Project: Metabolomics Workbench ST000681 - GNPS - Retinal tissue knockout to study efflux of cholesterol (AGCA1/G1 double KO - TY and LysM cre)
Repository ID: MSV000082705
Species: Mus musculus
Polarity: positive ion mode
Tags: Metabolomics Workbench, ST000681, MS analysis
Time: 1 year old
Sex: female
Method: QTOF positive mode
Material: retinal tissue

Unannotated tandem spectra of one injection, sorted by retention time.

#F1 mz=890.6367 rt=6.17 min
+++ [>30%]: 832.5852; 782.5716; 840.5601; 699.5349. ++ [10-30%]: 890.6368; 184.0736. + [<10%]: 655.5563; 780.5474.

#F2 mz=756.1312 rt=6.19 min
+++ [>30%]: 734.5576; 746.5416. ++ [10-30%]: 184.0737; 690.5468. + [<10%]: 383.2584; 549.4857; 385.2787; 605.5020.

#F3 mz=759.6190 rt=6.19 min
+++ [>30%]: 184.0740; 185.0764. ++ [10-30%]: 757.1560. + [<10%]: 734.5635; 125.0006; 746.5551; 184.9623.

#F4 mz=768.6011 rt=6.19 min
+++ [>30%]: 627.5174; 759.5750; 625.5126; 184.0736. ++ [10-30%]: 626.5127. + [<10%]: 185.0763; 624.5091; 599.5049.

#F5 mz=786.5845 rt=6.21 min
+++ [>30%]: 778.5900; 645.4860; 743.4637; 623.5054; 184.0737. ++ [10-30%]: 720.5571; 185.0767. + [<10%]: 164.0086; 772.5332; 186.0770; 663.4984; 768.5325; 778.5037; 784.0030.

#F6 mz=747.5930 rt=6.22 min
+++ [>30%]: 623.5054. ++ [10-30%]: 184.0740. + [<10%]: 185.0759.

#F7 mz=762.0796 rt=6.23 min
+++ [>30%]: 747.5762; 623.5056; 184.0738. + [<10%]: 185.0770; 747.5125.

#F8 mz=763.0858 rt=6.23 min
+++ [>30%]: 747.5757; 623.5029. ++ [10-30%]: 184.0726. + [<10%]: 185.0766; 577.5256.

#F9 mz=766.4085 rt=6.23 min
+++ [>30%]: 625.5095; 624.5078. ++ [10-30%]: 623.5053. + [<10%]: 581.5430; 747.5803.

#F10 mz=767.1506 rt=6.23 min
+++ [>30%]: 625.5121; 626.5152. ++ [10-30%]: 624.5089. + [<10%]: 623.5058.

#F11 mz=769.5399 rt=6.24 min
+++ [>30%]: 626.5165; 767.5345; 625.5120. ++ [10-30%]: 624.5088; 769.5464. + [<10%]: 766.5322; 623.5105; 600.5078; 628.5214.

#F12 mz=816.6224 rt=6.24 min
+++ [>30%]: 808.5862; 184.0732; 758.5692. ++ [10-30%]: 631.5548. + [<10%]: 675.5332.

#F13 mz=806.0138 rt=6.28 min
+++ [>30%]: 649.5196. ++ [10-30%]: 184.0734.

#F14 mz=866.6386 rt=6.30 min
+++ [>30%]: 808.5861; 858.6025; 866.6278. ++ [10-30%]: 184.0737; 725.5497.

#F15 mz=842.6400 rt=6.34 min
+++ [>30%]: 784.5859. ++ [10-30%]: 657.5746; 184.0738. + [<10%]: 579.5360; 701.5421; 656.5688.

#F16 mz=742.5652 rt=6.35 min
+++ [>30%]: 184.0734; 601.5121; 731.6088. ++ [10-30%]: 600.5074. + [<10%]: 599.5029; 314.2775; 713.5999; 627.5378; 313.2737.

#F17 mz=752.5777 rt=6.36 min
+++ [>30%]: 580.5387. ++ [10-30%]: 746.5698; 749.5344. + [<10%]: 579.5355.

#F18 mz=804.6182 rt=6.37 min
+++ [>30%]: 579.5360. ++ [10-30%]: 627.5269; 804.6107. + [<10%]: 746.5718; 184.0731; 768.5631.

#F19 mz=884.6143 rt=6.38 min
+++ [>30%]: 884.6183; 834.6040; 184.0733.

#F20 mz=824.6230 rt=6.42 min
+++ [>30%]: 675.5371; 816.5571. ++ [10-30%]: 766.5737. + [<10%]: 184.0737.

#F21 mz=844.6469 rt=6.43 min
+++ [>30%]: 675.5311; 766.5746; 824.6078; 816.5571. ++ [10-30%]: 703.5589. + [<10%]: 184.0735; 639.5661; 655.5648; 659.5746; 786.5903.

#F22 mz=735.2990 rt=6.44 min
+++ [>30%]: 184.0730; 185.0750. ++ [10-30%]: 733.2321. + [<10%]: 125.0000; 184.8568; 184.9620; 497.3446; 86.0977.

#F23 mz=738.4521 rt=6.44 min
+++ [>30%]: 184.0737; 736.5779; 735.5753; 185.0765. ++ [10-30%]: 186.0779. + [<10%]: 187.0818.

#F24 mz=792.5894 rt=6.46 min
+++ [>30%]: 792.5842; 734.5712; 651.5334. ++ [10-30%]: 184.0740; 772.5822. + [<10%]: 766.5657; 625.5187.

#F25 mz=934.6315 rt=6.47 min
+++ [>30%]: 934.6347; 792.5776. ++ [10-30%]: 734.5690; 184.0732; 846.6008; 651.5325. + [<10%]: 786.4763.

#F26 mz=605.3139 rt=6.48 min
+++ [>30%]: 605.3143. ++ [10-30%]: 575.3035; 117.0097. + [<10%]: 441.3014; 165.0418; 403.2309.

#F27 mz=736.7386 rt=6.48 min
+++ [>30%]: 184.0734; 185.0758; 186.0775. ++ [10-30%]: 734.2317. + [<10%]: 125.0002; 605.3210; 184.9617; 497.3440; 498.3460; 86.0980.

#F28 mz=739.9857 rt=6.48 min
+++ [>30%]: 184.0733; 736.5794; 185.0764. ++ [10-30%]: 186.0780. + [<10%]: 125.0003.

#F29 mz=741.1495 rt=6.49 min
+++ [>30%]: 736.5727; 184.0728. ++ [10-30%]: 185.0759. + [<10%]: 739.5826; 186.0772.

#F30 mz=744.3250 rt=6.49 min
+++ [>30%]: 736.5765; 184.0733; 603.5260; 735.5708. ++ [10-30%]: 734.5703; 185.0768. + [<10%]: 602.5247; 741.5485; 600.5047; 186.0777; 601.5245.

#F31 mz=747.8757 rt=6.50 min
+++ [>30%]: 385.2744; 364.2621. ++ [10-30%]: 607.5099; 744.5823. + [<10%]: 508.2827; 736.5743; 279.2684; 730.5193; 735.5693; 266.2841; 603.5268.

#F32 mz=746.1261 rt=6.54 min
+++ [>30%]: 737.5829. ++ [10-30%]: 184.0743. + [<10%]: 185.0775; 186.0784.

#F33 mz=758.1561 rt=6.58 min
+++ [>30%]: 184.0738. + [<10%]: 185.0768; 609.5298.

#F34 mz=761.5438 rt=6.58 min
+++ [>30%]: 184.0725; 185.0745. ++ [10-30%]: 759.1656. + [<10%]: 124.9996; 184.8559; 184.9651; 497.3441; 86.0972; 578.5222; 496.3401.

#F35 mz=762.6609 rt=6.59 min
+++ [>30%]: 184.0730; 185.0754. ++ [10-30%]: 186.0772; 760.1655. + [<10%]: 125.0000.

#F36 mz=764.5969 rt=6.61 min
+++ [>30%]: 764.5989. ++ [10-30%]: 184.0742. + [<10%]: 579.5360; 185.0766; 623.5067; 186.0781; 187.0807; 762.1660.

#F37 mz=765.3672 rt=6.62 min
+++ [>30%]: 184.0737; 579.5386; 763.5980; 623.5082; 580.5400; 624.5070; 186.0782; 185.0774. ++ [10-30%]: 187.0806.

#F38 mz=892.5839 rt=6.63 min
+++ [>30%]: 834.6039. ++ [10-30%]: 835.6061; 184.0736. + [<10%]: 760.5862; 702.5560; 843.5773; 751.5711.

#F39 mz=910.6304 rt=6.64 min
+++ [>30%]: 834.6059. ++ [10-30%]: 892.6594; 910.6345; 184.0737. + [<10%]: 835.6134; 751.5714; 760.5850.

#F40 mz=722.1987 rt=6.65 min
+++ [>30%]: 700.5294; 337.2751; 364.2621. ++ [10-30%]: 551.5016; 559.5097; 692.5258. + [<10%]: 266.2852; 279.2710; 460.2885.
